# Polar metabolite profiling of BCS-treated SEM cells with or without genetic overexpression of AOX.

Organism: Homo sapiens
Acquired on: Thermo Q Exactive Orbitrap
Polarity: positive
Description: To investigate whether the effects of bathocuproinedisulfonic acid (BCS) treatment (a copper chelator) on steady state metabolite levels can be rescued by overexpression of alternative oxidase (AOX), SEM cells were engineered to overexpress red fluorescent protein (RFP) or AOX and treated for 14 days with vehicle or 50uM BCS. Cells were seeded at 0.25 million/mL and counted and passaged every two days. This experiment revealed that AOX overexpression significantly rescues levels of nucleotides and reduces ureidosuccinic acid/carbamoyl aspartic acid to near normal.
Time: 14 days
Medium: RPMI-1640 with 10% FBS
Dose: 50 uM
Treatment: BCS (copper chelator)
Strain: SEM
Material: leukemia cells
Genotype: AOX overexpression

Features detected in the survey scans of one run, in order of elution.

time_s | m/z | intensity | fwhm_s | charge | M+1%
517 | 311.107 | 1.2e5 | 11 | - | -
517 | 319.062 | 1.1e5 | 14 | - | -
517 | 205.118 | 1.1e5 | 11 | - | -
517 | 327.102 | 1.0e5 | 11 | - | -
517 | 187.107 | 7.1e4 | 11 | - | -
517 | 346.122 | 5.0e4 | 8 | - | -
518 | 332.094 | 1.7e5 | 12 | - | -
518 | 124.072 | 1.6e5 | 12 | - | -
518 | 344.106 | 1.3e5 | 11 | - | -
518 | 292.102 | 1.2e5 | 15 | - | -
518 | 274.091 | 1.2e5 | 18 | - | -
518 | 316.117 | 6.2e4 | 9 | - | -
518 | 162.997 | 6.2e4 | 23 | - | -
518 | 167.045 | 4.1e4 | 8 | - | -
518 | 252.049 | 3.9e4 | 15 | - | -
518 | 203.053 | 3.5e4 | 8 | - | -
520 | 310.112 | 2.3e5 | 15 | - | -
520 | 461.357 | 7.2e4 | 32 | - | -
520 | 332.112 | 7.0e4 | 8 | - | -
520 | 120.070 | 6.4e4 | 6 | - | -
520 | 370.985 | 6.2e4 | 6 | - | -
520 | 176.139 | 5.3e4 | 26 | - | -
520 | 152.128 | 5.3e4 | 29 | - | -
520 | 124.079 | 4.6e4 | 8 | - | -
520 | 127.080 | 4.4e4 | 9 | - | -
520 | 120.069 | 4.4e4 | 6 | - | -
520 | 252.143 | 3.9e4 | 18 | - | -
520 | 377.164 | 3.9e4 | 20 | - | -
520 | 180.101 | 3.5e4 | 18 | - | -
520 | 261.241 | 3.4e4 | 12 | - | -
521 | 88.112 | 1.5e5 | 17 | - | -
521 | 196.073 | 1.3e5 | 27 | - | -
521 | 165.079 | 1.2e5 | 16 | - | -
521 | 401.212 | 9.0e4 | 17 | - | -
521 | 582.986 | 5.9e4 | 14 | - | -
521 | 249.184 | 5.4e4 | 29 | - | -
521 | 581.006 | 4.7e4 | 8 | - | -
521 | 181.122 | 4.5e4 | 27 | - | -
521 | 125.080 | 4.1e4 | 11 | - | -
521 | 234.982 | 3.7e4 | 15 | - | -
521 | 156.987 | 3.7e4 | 11 | - | -
523 | 132.059 | 3.0e5 | 13 | - | -
523 | 196.063 | 1.4e5 | 11 | - | -
523 | 132.025 | 1.2e5 | 16 | - | -
523 | 157.073 | 1.2e5 | 15 | - | -
523 | 211.018 | 9.9e4 | 12 | - | -
523 | 165.031 | 6.7e4 | 6 | - | -
523 | 300.200 | 6.0e4 | 35 | - | -
523 | 611.177 | 3.9e4 | 23 | - | -
523 | 304.247 | 3.9e4 | 26 | - | -
524 | 164.090 | 5.9e5 | 19 | - | -
524 | 132.069 | 2.8e5 | 15 | - | -
524 | 132.056 | 1.3e5 | 12 | - | -
524 | 343.151 | 1.2e5 | 13 | - | -
524 | 167.092 | 1.2e5 | 21 | - | -
524 | 187.069 | 1.0e5 | 10 | - | -
524 | 293.010 | 9.6e4 | 12 | - | -
524 | 174.997 | 8.7e4 | 29 | - | -
524 | 123.099 | 8.3e4 | 32 | - | -
524 | 255.008 | 8.1e4 | 27 | - | -
524 | 328.112 | 7.5e4 | 8 | - | -
524 | 186.149 | 4.7e4 | 20 | - | -
524 | 708.503 | 4.5e4 | 11 | - | -
524 | 794.502 | 4.5e4 | 7 | - | -
524 | 133.086 | 3.7e4 | 24 | - | -
526 | 114.055 | 4.5e5 | 15 | - | -
526 | 117.075 | 1.0e5 | 18 | - | -
526 | 150.026 | 9.7e4 | 745 | - | -
526 | 210.042 | 7.3e4 | 9 | - | -
526 | 81.044 | 6.2e4 | 17 | - | -
526 | 317.180 | 6.2e4 | 9 | - | -
526 | 117.082 | 6.1e4 | 15 | - | -
526 | 141.138 | 5.4e4 | 29 | - | -
526 | 322.123 | 5.2e4 | 12 | - | -
526 | 178.058 | 4.8e4 | 7 | - | -
526 | 330.007 | 3.6e4 | 9 | - | -
526 | 166.094 | 3.5e4 | 9 | - | -
527 | 176.091 | 2.6e5 | 10 | - | -
527 | 371.039 | 1.7e5 | 12 | - | -
527 | 377.048 | 6.7e4 | 6 | - | -
527 | 193.158 | 5.6e4 | 30 | - | -
527 | 120.043 | 5.5e4 | 7 | - | -
527 | 218.110 | 4.8e4 | 30 | - | -
527 | 97.991 | 4.5e4 | 27 | - | -
527 | 129.146 | 4.3e4 | 13 | - | -
527 | 252.996 | 4.2e4 | 10 | - | -
529 | 366.130 | 7.3e4 | 10 | - | -
529 | 107.070 | 5.4e4 | 29 | - | -
529 | 262.033 | 5.3e4 | 9 | - | -
529 | 392.061 | 5.2e4 | 7 | - | -
529 | 115.094 | 4.6e4 | 30 | - | -
529 | 184.112 | 4.3e4 | 30 | - | -
529 | 235.169 | 3.6e4 | 21 | - | -
529 | 165.051 | 3.5e4 | 20 | - | -
530 | 133.073 | 2.1e5 | 12 | - | -
530 | 375.196 | 1.8e5 | 12 | - | -
530 | 358.070 | 1.7e5 | 10 | - | -
530 | 123.040 | 1.6e5 | 33 | - | -
530 | 177.159 | 1.3e5 | 47 | - | -
530 | 95.101 | 8.7e4 | 24 | - | -
530 | 296.064 | 8.6e4 | 6 | - | -
530 | 86.096 | 5.5e4 | 7 | - | -
530 | 164.143 | 4.7e4 | 30 | - | -
530 | 314.145 | 4.5e4 | 7 | - | -
530 | 370.195 | 4.4e4 | 10 | - | -
530 | 95.060 | 4.0e4 | 27 | - | -
530 | 166.086 | 3.9e4 | 30 | - | -
532 | 251.123 | 5.2e5 | 12 | - | -
532 | 128.143 | 3.7e5 | 92 | - | -
532 | 135.095 | 1.9e5 | 12 | - | -
532 | 136.112 | 1.2e5 | 107 | - | -
532 | 284.105 | 1.2e5 | 6 | - | -
532 | 427.097 | 1.1e5 | 15 | - | -
532 | 176.080 | 7.3e4 | 6 | - | -
532 | 684.194 | 5.2e4 | 29 | - | -
533 | 175.072 | 4.6e5 | 10 | - | -
533 | 294.108 | 3.1e5 | 9 | - | -
533 | 290.134 | 1.4e5 | 9 | - | -
533 | 98.983 | 1.3e5 | 7 | - | -
533 | 120.044 | 1.0e5 | 10 | - | -
533 | 114.066 | 7.1e4 | 12 | - | -
533 | 295.210 | 6.5e4 | 29 | - | -
535 | 184.073 | 5.8e5 | 9 | - | -
535 | 442.125 | 5.7e5 | 4 | - | -
535 | 124.999 | 5.0e5 | 10 | - | -
535 | 416.058 | 4.5e5 | 6 | - | -
535 | 159.051 | 2.2e5 | 4 | - | -
535 | 367.036 | 2.0e5 | 6 | - | -
535 | 86.096 | 1.9e5 | 6 | - | -
535 | 71.072 | 1.6e5 | 6 | - | -
535 | 230.095 | 1.4e5 | 7 | - | -
535 | 297.091 | 1.3e5 | 6 | - | -
535 | 101.016 | 1.0e5 | 6 | - | -
535 | 415.026 | 8.7e4 | 7 | - | -
535 | 309.128 | 8.6e4 | 10 | - | -
536 | 214.032 | 5.3e5 | 7 | - | -
536 | 293.097 | 4.0e5 | 35 | - | -
536 | 338.084 | 3.4e5 | 37 | - | -
536 | 259.107 | 3.4e5 | 10 | - | -
536 | 297.056 | 3.0e5 | 9 | - | -
536 | 319.062 | 2.3e5 | 7 | - | -
536 | 399.030 | 2.1e5 | 16 | - | -
536 | 266.086 | 2.1e5 | 9 | - | -
536 | 263.075 | 1.9e5 | 12 | - | -
536 | 693.127 | 1.9e5 | 6 | - | -
536 | 336.021 | 1.8e5 | 13 | - | -
536 | 633.063 | 1.8e5 | 13 | - | -
536 | 230.078 | 1.7e5 | 10 | - | -
536 | 84.043 | 1.6e5 | 13 | - | -
536 | 155.045 | 1.5e5 | 12 | - | -
536 | 409.087 | 1.5e5 | 24 | - | -
536 | 758.073 | 1.5e5 | 12 | - | -
536 | 376.066 | 1.5e5 | 25 | - | -
536 | 296.096 | 1.2e5 | 16 | - | -
536 | 449.035 | 1.2e5 | 10 | - | -
536 | 270.053 | 1.2e5 | 13 | - | -
536 | 415.061 | 1.2e5 | 19 | - | -
536 | 93.058 | 1.1e5 | 4 | - | -
536 | 217.081 | 1.1e5 | 18 | - | -
536 | 208.063 | 1.0e5 | 7 | - | -
536 | 449.049 | 9.8e4 | 15 | - | -
536 | 409.074 | 9.7e4 | 16 | - | -
536 | 168.122 | 8.0e4 | 12 | - | -
536 | 460.018 | 6.9e4 | 9 | - | -
536 | 240.107 | 6.8e4 | 30 | - | -
536 | 96.044 | 6.4e4 | 36 | - | -
538 | 278.086 | 5.7e5 | 21 | - | -
538 | 523.046 | 3.9e5 | 10 | - | -
538 | 398.030 | 3.2e5 | 12 | - | -
538 | 208.045 | 2.8e5 | 19 | - | -
538 | 333.104 | 2.8e5 | 35 | - | -
538 | 389.009 | 2.6e5 | 15 | - | -
538 | 430.106 | 2.2e5 | 9 | - | -
538 | 98.984 | 1.9e5 | 13 | - | -
538 | 273.018 | 1.7e5 | 12 | - | -
538 | 127.019 | 1.4e5 | 12 | - | -
538 | 861.105 | 1.4e5 | 9 | - | -
538 | 144.029 | 1.3e5 | 21 | - | -
538 | 293.040 | 1.2e5 | 15 | - | -
538 | 419.108 | 1.2e5 | 10 | - | -
538 | 439.032 | 1.1e5 | 32 | - | -
538 | 101.016 | 9.1e4 | 18 | - | -
538 | 316.058 | 8.5e4 | 6 | - | -
538 | 393.289 | 8.0e4 | 21 | - | -
538 | 189.050 | 6.2e4 | 13 | - | -
538 | 73.065 | 6.1e4 | 39 | - | -
538 | 139.018 | 6.1e4 | 35 | - | -
539 | 156.029 | 4.5e5 | 19 | - | -
539 | 773.068 | 4.2e5 | 9 | - | -
539 | 173.055 | 3.5e5 | 15 | - | -
539 | 333.568 | 3.1e5 | 7 | - | -
539 | 275.087 | 2.8e5 | 15 | - | -
539 | 387.034 | 2.6e5 | 7 | - | -
539 | 736.095 | 2.4e5 | 10 | - | -
539 | 144.040 | 2.4e5 | 7 | - | -
539 | 322.075 | 2.0e5 | 28 | - | -
539 | 108.011 | 2.0e5 | 13 | - | -
539 | 128.034 | 2.0e5 | 19 | - | -
539 | 284.096 | 1.6e5 | 13 | - | -
539 | 294.081 | 1.6e5 | 18 | - | -
